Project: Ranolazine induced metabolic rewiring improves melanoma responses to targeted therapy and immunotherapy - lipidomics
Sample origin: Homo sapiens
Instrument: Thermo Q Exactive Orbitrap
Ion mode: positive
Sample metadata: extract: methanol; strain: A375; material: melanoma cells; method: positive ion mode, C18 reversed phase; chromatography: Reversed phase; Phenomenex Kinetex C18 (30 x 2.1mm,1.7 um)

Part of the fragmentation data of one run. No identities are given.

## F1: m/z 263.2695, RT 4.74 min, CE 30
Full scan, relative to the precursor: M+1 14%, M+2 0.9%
[m/z: 72.0814; Int: 1.2 / m/z: 86.0972; Int: 3.4 / m/z: 92.1041; Int: 1.5 / m/z: 118.1231; Int: 2.1 / m/z: 132.1385; Int: 100.0 / m/z: 146.1540; Int: 7.7]

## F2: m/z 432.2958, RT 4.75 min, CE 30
[m/z: 59.0612; Int: 29.5 / m/z: 88.1125; Int: 100.0 / m/z: 97.0658; Int: 29.2 / m/z: 102.1280; Int: 33.2 / m/z: 222.1344; Int: 30.1 / m/z: 255.1308; Int: 32.2]

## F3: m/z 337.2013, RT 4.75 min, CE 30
[m/z: 75.0792; Int: 74.7 / m/z: 97.9839; Int: 100.0 / m/z: 108.9602; Int: 96.6 / m/z: 123.0800; Int: 98.9 / m/z: 142.0726; Int: 80.0]

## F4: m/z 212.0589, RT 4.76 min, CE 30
[m/z: 51.9510; Int: 6.4 / m/z: 92.1048; Int: 13.2 / m/z: 100.0762; Int: 15.4 / m/z: 135.9323; Int: 9.5 / m/z: 152.0945; Int: 7.3 / m/z: 195.0574; Int: 12.2 / m/z: 212.0592; Int: 100.0]

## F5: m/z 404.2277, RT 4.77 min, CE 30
[m/z: 68.9304; Int: 46.0 / m/z: 88.1129; Int: 100.0 / m/z: 124.9583; Int: 48.2 / m/z: 167.0761; Int: 60.0 / m/z: 283.0019; Int: 63.6 / m/z: 353.3354; Int: 65.5]

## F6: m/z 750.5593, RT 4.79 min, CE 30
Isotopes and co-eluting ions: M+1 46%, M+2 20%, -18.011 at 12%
[m/z: 88.1127; Int: 100.0 / m/z: 210.8497; Int: 18.8 / m/z: 260.8320; Int: 19.0 / m/z: 353.7603; Int: 21.5 / m/z: 409.1794; Int: 20.3]

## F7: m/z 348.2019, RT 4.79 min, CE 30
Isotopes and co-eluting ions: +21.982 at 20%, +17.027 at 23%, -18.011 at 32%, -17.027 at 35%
[m/z: 53.8755; Int: 37.7 / m/z: 55.0023; Int: 43.8 / m/z: 69.4658; Int: 39.8 / m/z: 80.6381; Int: 43.7 / m/z: 92.1040; Int: 100.0 / m/z: 93.5445; Int: 38.8 / m/z: 95.1343; Int: 43.8 / m/z: 107.5754; Int: 38.5 / m/z: 169.0857; Int: 76.0 / m/z: 183.2998; Int: 41.3 / m/z: 239.6588; Int: 40.5]

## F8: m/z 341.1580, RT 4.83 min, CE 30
[m/z: 71.0861; Int: 51.2 / m/z: 92.1020; Int: 100.0 / m/z: 95.0864; Int: 51.7 / m/z: 102.0569; Int: 45.1 / m/z: 105.9624; Int: 47.8 / m/z: 143.0928; Int: 44.7 / m/z: 163.9622; Int: 45.5 / m/z: 163.9766; Int: 55.6 / m/z: 173.0967; Int: 48.6 / m/z: 196.0806; Int: 52.1 / m/z: 275.1792; Int: 63.0 / m/z: 277.9538; Int: 56.7 / m/z: 299.0674; Int: 57.5]

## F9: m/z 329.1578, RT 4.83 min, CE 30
[m/z: 57.0371; Int: 36.3 / m/z: 92.1019; Int: 63.9 / m/z: 98.9849; Int: 100.0 / m/z: 290.0776; Int: 48.5]

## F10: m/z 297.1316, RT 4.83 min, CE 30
[m/z: 62.0450; Int: 60.2 / m/z: 92.1032; Int: 100.0 / m/z: 109.1017; Int: 88.2 / m/z: 186.9038; Int: 70.2]

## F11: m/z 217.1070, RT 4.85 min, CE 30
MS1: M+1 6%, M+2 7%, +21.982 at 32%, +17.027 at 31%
[m/z: 70.0783; Int: 8.4 / m/z: 111.0448; Int: 15.7 / m/z: 155.0706; Int: 33.3 / m/z: 173.0814; Int: 19.6 / m/z: 217.1055; Int: 100.0]

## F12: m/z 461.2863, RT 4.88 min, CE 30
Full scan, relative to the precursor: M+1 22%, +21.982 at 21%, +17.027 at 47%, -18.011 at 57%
[m/z: 51.1378; Int: 27.4 / m/z: 59.0613; Int: 100.0 / m/z: 92.1031; Int: 49.3 / m/z: 260.0386; Int: 35.8]

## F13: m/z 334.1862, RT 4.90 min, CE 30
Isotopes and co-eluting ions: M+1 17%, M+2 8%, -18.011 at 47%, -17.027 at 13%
[m/z: 54.4924; Int: 85.2 / m/z: 55.4424; Int: 77.8 / m/z: 92.1043; Int: 97.5 / m/z: 111.2281; Int: 82.4 / m/z: 123.3575; Int: 89.1 / m/z: 125.5510; Int: 83.0 / m/z: 143.3152; Int: 95.2 / m/z: 227.8045; Int: 100.0 / m/z: 247.6603; Int: 96.2 / m/z: 280.7993; Int: 92.8]

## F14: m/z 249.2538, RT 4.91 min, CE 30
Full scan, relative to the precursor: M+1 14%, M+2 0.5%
[m/z: 72.0813; Int: 1.1 / m/z: 86.0971; Int: 3.6 / m/z: 118.1230; Int: 40.8 / m/z: 132.1385; Int: 100.0]

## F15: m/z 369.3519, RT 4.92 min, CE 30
[m/z: 92.1049; Int: 100.0 / m/z: 116.9529; Int: 85.6 / m/z: 286.9074; Int: 85.0 / m/z: 335.9795; Int: 80.0]

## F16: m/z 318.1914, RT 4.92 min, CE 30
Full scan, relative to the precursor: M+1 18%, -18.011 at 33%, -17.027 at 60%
[m/z: 82.9489; Int: 81.1 / m/z: 90.9070; Int: 100.0 / m/z: 119.0703; Int: 79.2 / m/z: 156.1101; Int: 91.3]

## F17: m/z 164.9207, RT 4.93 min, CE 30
[m/z: 62.9826; Int: 79.7 / m/z: 81.0704; Int: 41.2 / m/z: 92.1008; Int: 35.9 / m/z: 95.0861; Int: 40.3 / m/z: 107.0862; Int: 42.4 / m/z: 109.1014; Int: 50.8 / m/z: 119.0859; Int: 67.7 / m/z: 123.0809; Int: 100.0 / m/z: 147.0807; Int: 52.0]

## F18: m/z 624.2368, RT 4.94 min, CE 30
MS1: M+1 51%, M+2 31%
[m/z: 65.8910; Int: 89.1 / m/z: 67.9075; Int: 87.5 / m/z: 92.1045; Int: 100.0 / m/z: 265.2082; Int: 98.9]

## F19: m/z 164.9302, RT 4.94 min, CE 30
[m/z: 62.9827; Int: 29.0 / m/z: 75.0002; Int: 10.3 / m/z: 86.0668; Int: 12.0 / m/z: 92.1007; Int: 12.1 / m/z: 95.0861; Int: 19.1 / m/z: 109.1018; Int: 24.4 / m/z: 119.0865; Int: 16.9 / m/z: 123.0808; Int: 33.6 / m/z: 142.0352; Int: 19.3 / m/z: 164.9313; Int: 100.0]

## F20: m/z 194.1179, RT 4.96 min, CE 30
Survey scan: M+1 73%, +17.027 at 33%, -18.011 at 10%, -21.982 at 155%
[m/z: 58.0657; Int: 10.5 / m/z: 135.0447; Int: 21.6 / m/z: 152.0323; Int: 12.0 / m/z: 189.7989; Int: 10.7 / m/z: 194.1177; Int: 100.0]

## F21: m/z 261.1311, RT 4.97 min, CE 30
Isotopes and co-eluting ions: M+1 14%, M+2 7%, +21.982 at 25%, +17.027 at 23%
[m/z: 100.1164; Int: 22.8 / m/z: 114.0910; Int: 22.5 / m/z: 214.1786; Int: 27.7 / m/z: 261.1308; Int: 100.0]

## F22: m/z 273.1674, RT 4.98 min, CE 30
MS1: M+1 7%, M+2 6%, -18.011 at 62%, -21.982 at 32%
[m/z: 57.0845; Int: 14.1 / m/z: 98.9626; Int: 18.0 / m/z: 169.8453; Int: 18.5 / m/z: 174.0750; Int: 18.5 / m/z: 187.2164; Int: 19.3 / m/z: 273.1671; Int: 100.0]

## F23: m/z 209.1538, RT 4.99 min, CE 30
[m/z: 73.0852; Int: 2.2 / m/z: 117.9584; Int: 2.6 / m/z: 124.1354; Int: 2.3 / m/z: 135.0805; Int: 12.9 / m/z: 149.0235; Int: 100.0 / m/z: 149.0964; Int: 2.8 / m/z: 209.1530; Int: 3.0]
